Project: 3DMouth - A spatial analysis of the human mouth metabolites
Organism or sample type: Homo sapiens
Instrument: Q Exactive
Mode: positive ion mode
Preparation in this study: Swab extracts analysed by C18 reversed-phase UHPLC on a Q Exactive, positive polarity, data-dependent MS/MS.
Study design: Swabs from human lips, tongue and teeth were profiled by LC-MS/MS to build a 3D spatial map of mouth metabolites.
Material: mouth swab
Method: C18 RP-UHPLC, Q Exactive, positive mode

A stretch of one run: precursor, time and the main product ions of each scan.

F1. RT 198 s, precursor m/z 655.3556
200.237:6 201.243:2 609.358:1 610.357:1 655.351:100

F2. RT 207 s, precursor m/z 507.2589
123.093:1 200.240:1 507.256:100

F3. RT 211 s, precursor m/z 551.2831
550.281:1 551.283:100

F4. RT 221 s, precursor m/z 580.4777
200.237:100 201.240:16

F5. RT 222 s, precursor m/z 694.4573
89.060:4 103.076:100 104.079:6 147.101:42 200.237:87

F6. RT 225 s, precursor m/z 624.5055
200.237:100 201.240:16

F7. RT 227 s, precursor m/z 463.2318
111.046:2 123.093:21 140.070:5 149.073:12 200.237:13 201.241:3 249.086:8 377.133:2 403.150:4 463.230:100

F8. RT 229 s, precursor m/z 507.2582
111.044:1 155.070:1 173.081:1 200.237:2 201.244:1 217.107:1 507.256:100

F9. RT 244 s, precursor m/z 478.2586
111.044:10 155.070:89 173.081:21 217.107:17 389.180:11 433.207:100

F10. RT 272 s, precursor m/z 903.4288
111.044:19 149.071:18 155.070:100 173.081:31 193.097:23 217.107:36 259.107:32 261.133:10 365.170:17 433.206:19

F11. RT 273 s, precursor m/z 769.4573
103.077:3 319.172:4 345.187:4 363.198:5 389.215:4 407.225:5 433.241:3 451.251:4 495.278:3 769.455:100

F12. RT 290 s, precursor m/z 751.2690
87.045:2 89.061:4 103.077:5 155.070:7 217.110:2 242.284:3 251.084:4 273.069:5 361.116:5 751.267:100
